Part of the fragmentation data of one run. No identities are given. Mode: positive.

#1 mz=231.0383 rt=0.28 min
# Mass;intensity
112.8958;1.000
231.0392;0.742
129.0523;0.725
114.8933;0.642
80.9482;0.431
82.9452;0.203
171.0629;0.149
96.9220;0.122
90.9769;0.120
70.0655;0.092
83.0218;0.091
104.9926;0.075
125.0324;0.070
155.0193;0.051

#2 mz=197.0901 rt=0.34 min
# Mass;intensity
197.0900;1.000
172.9526;0.542
80.9482;0.395
190.9632;0.244
84.9599;0.199
83.0219;0.192
161.0521;0.169
154.9420;0.144
179.0628;0.101
155.0068;0.063
179.0905;0.061
136.9314;0.045
136.9963;0.036
179.0182;0.035

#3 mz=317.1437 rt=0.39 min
# Mass;intensity
257.1112;1.000
214.9634;0.512
172.9527;0.231
317.1479;0.184
196.9526;0.112
154.9419;0.107
214.1053;0.098
190.9639;0.096
232.9745;0.073
244.9747;0.066
226.9642;0.050
136.9314;0.039
256.9738;0.036
274.9780;0.033

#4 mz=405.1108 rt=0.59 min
# Mass;intensity
271.0165;1.000
289.0271;0.503
191.0592;0.360
209.0693;0.136
164.9207;0.085
238.1069;0.076
58.9994;0.073
74.0616;0.065
226.1529;0.062
63.0207;0.048

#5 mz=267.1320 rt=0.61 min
# Mass;intensity
267.1315;1.000
187.0285;0.143
249.1229;0.088
57.0341;0.080
139.0506;0.077
120.0807;0.066
84.0810;0.063
205.0392;0.059
109.9171;0.054
95.0496;0.048
69.9446;0.046

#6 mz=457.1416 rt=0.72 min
# Mass;intensity
297.0327;1.000
315.0430;0.470
217.0751;0.188
199.0640;0.150
279.0273;0.057
98.9517;0.044
266.8345;0.041

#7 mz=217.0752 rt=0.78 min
# Mass;intensity
217.0748;1.000
199.0639;0.675
56.9653;0.195
206.0699;0.096
179.9037;0.085
82.1080;0.073
52.9331;0.065

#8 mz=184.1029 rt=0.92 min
# Mass;intensity
184.1032;1.000
166.1225;0.141
161.0125;0.096
138.0909;0.087
142.0864;0.079
98.0601;0.059
56.9654;0.050
166.0861;0.050
157.0503;0.047
87.0443;0.044
170.0217;0.044
136.8524;0.043

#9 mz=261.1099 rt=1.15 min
# Mass;intensity
261.1095;1.000
116.9858;0.124
243.0544;0.110
61.0403;0.098
182.1184;0.084
83.0860;0.076
85.0396;0.065

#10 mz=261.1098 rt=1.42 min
# Mass;intensity
261.1101;1.000
54.0220;0.045

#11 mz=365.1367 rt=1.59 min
# Mass;intensity
365.1361;1.000
347.1680;0.141
85.0399;0.083
243.0996;0.066

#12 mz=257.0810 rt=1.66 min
# Mass;intensity
215.0592;1.000
233.0700;0.458
183.0994;0.112
197.0486;0.080
239.1251;0.045
203.0603;0.042
133.1725;0.037
111.0552;0.037
95.0506;0.033

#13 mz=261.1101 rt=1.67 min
# Mass;intensity
261.1101;1.000
120.9254;0.069
107.0245;0.056
54.9778;0.053

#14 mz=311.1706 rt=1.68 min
# Mass;intensity
251.1373;1.000
311.1714;0.265
293.1381;0.081
221.0811;0.065
247.9398;0.054
251.0934;0.051
151.8361;0.050
81.9487;0.048
110.9664;0.044

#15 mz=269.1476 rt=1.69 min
# Mass;intensity
209.1152;1.000
251.1265;0.126
93.9615;0.032

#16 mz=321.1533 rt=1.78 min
# Mass;intensity
303.1420;1.000
321.1487;0.604
261.0733;0.152
79.9504;0.056
51.0099;0.049

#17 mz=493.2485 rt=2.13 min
# Mass;intensity
433.2164;1.000
493.2485;0.507
390.2103;0.398
416.1895;0.051
127.0368;0.036

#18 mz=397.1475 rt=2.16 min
# Mass;intensity
397.1481;1.000
235.0942;0.143
234.0874;0.128
70.0658;0.062
129.1025;0.055
235.1694;0.054
205.0485;0.050
181.2114;0.050
274.2851;0.048
56.0247;0.038

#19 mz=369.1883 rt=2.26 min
# Mass;intensity
369.1889;1.000
309.1693;0.144
351.1786;0.103
351.2163;0.055
86.0970;0.047
73.0351;0.036

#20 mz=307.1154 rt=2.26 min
# Mass;intensity
307.1162;1.000
234.0865;0.105
289.1068;0.084
103.0387;0.064
85.0289;0.042
179.0698;0.042
127.0395;0.041
181.0861;0.039
289.1394;0.039
111.0438;0.039
283.8503;0.032
70.0656;0.032
187.0735;0.031
166.1494;0.029

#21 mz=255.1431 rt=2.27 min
# Mass;intensity
255.1435;1.000
195.1118;0.176
83.0219;0.075
123.0423;0.020
79.0544;0.020
105.1302;0.019
141.0812;0.018

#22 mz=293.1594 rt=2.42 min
# Mass;intensity
233.1266;1.000
293.1617;0.724
190.1208;0.118
235.0940;0.053
229.0752;0.048

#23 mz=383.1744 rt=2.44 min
# Mass;intensity
229.0752;1.000
247.0858;0.438
211.0641;0.076
252.0921;0.035

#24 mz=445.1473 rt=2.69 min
# Mass;intensity
445.1521;1.000
415.1404;0.137
86.0969;0.121
72.0814;0.117
123.0446;0.111
73.0290;0.088
89.0602;0.085
70.0655;0.073
264.2294;0.070
201.1232;0.069
248.0668;0.065
181.1881;0.057
91.0396;0.053

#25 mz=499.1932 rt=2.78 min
# Mass;intensity
499.1934;1.000
70.0656;0.113
89.0597;0.105
86.0604;0.096
456.2786;0.073
84.0439;0.055
342.3625;0.052
87.0439;0.046
62.9056;0.039

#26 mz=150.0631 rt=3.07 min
# Mass;intensity
150.0629;1.000
106.0367;0.701
105.0334;0.206

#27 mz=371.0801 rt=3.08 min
# Mass;intensity
197.0124;1.000
267.0544;0.440
215.0230;0.420
371.0807;0.352
283.0268;0.245
179.0018;0.187
285.0648;0.135
265.0159;0.129
239.0007;0.095
212.9847;0.079
150.9842;0.060
105.0335;0.057
56.9654;0.045
220.0290;0.037

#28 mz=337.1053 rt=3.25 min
# Mass;intensity
337.1052;1.000
319.1891;0.051
95.0491;0.022
107.0493;0.021
83.0494;0.021
314.1282;0.021
133.1006;0.019
163.0755;0.018
225.1610;0.018
89.9383;0.015
63.9370;0.015
69.0707;0.014

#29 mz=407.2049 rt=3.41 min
# Mass;intensity
407.2008;1.000
251.1256;0.917
293.1348;0.100
233.1144;0.099
347.2279;0.074
265.1397;0.073
107.0487;0.062
167.0679;0.060
389.1913;0.057
291.1552;0.040
207.0981;0.038
225.1095;0.035
309.1659;0.033
235.0961;0.030

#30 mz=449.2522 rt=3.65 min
# Mass;intensity
449.2490;1.000
333.1682;0.154
333.1323;0.100
349.1991;0.074
89.0598;0.074
391.1740;0.055
111.0798;0.049
81.0704;0.049
229.0754;0.045

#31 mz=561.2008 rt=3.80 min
# Mass;intensity
323.0808;1.000
295.0858;0.470
197.0124;0.454
215.0232;0.226
313.0959;0.122
341.0909;0.112
179.0013;0.070
237.0442;0.043
277.0756;0.041
515.1963;0.038
89.0599;0.033

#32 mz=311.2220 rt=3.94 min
# Mass;intensity
275.2010;1.000
293.2112;0.836
311.2203;0.590
95.0858;0.587
81.0702;0.456
156.0770;0.440
93.0702;0.391
121.1013;0.391
107.0856;0.380
67.0548;0.339
109.1014;0.312
83.0856;0.301
156.0113;0.299
125.0958;0.283

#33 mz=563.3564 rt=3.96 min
# Mass;intensity
563.3598;1.000
447.2705;0.151
89.0600;0.141
133.0863;0.086
121.0650;0.070
495.6957;0.070
323.0135;0.066
81.0335;0.061
97.0643;0.054

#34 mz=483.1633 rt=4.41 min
# Mass;intensity
483.1634;1.000
109.1014;0.108
149.0600;0.076
95.0859;0.067
93.0696;0.066
364.8955;0.062
97.1007;0.056
227.8139;0.055
63.9544;0.051

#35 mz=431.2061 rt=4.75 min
# Mass;intensity
265.1441;1.000
149.0600;0.837
105.0337;0.407
185.0000;0.397
145.0652;0.393
221.1176;0.368
343.1555;0.248
239.1281;0.243
189.0911;0.104
59.0497;0.097
163.0755;0.089
133.0651;0.079
257.1389;0.060
239.1067;0.059

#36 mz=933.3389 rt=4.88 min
# Mass;intensity
619.2260;1.000
149.0600;0.848
197.0124;0.791
451.0375;0.602
371.0806;0.581
267.0544;0.566
469.0483;0.452
215.0232;0.321
327.0544;0.253
285.0641;0.189
105.0334;0.143
345.0648;0.121
179.0015;0.108
223.0279;0.107

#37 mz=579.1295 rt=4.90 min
# Mass;intensity
283.0269;1.000
265.0161;0.540
239.0007;0.394
150.9843;0.314
212.9849;0.278
105.0335;0.215
220.9896;0.131
306.0409;0.084
194.9746;0.064
81.0338;0.056
182.9746;0.050
195.0106;0.047
176.9999;0.045
105.0700;0.042

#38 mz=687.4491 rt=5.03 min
# Mass;intensity
371.1892;1.000
389.1988;0.766
353.1773;0.220
351.1624;0.110
335.1664;0.103
245.0473;0.068
369.1724;0.062
412.2160;0.055
229.0526;0.034

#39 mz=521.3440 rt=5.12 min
# Mass;intensity
184.0735;1.000
185.0771;0.230
86.0966;0.105
124.9999;0.048

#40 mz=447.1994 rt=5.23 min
# Mass;intensity
419.1782;1.000
401.1675;0.560
437.1891;0.175
442.1928;0.065
383.1566;0.060
365.1449;0.052

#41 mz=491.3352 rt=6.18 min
# Mass;intensity
491.3369;1.000
57.0707;0.120
89.0600;0.106
69.0704;0.082
71.0860;0.077
366.7347;0.062
85.1013;0.055
141.1795;0.051

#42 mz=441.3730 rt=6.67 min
# Mass;intensity
95.0857;1.000
441.3793;0.969
109.1013;0.735
121.1014;0.464
123.1171;0.411
405.3514;0.410
107.0857;0.396
423.3665;0.395
221.1906;0.385
119.0858;0.371
135.1172;0.369
81.0702;0.350
137.1327;0.330
69.0704;0.276

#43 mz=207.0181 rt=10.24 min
# Mass;intensity
115.9643;1.000
133.9749;0.387
184.0019;0.141
165.9913;0.072
156.9910;0.063
116.9721;0.057

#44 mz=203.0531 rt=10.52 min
# Mass;intensity
203.0530;1.000
192.9108;0.138
138.1016;0.079
73.9088;0.070
55.0808;0.066

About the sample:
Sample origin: Homo sapiens
Acquired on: Q Exactive
This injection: time: day 10; method: C18 reverse phase, positive ESI, Q Exactive; material: skin swab; extract: ethanol-water (1:1); clinical group: Staphylococcus aureus device infection; treatment: bacteriophage therapy with antibiotics
Study: Bacteriophage
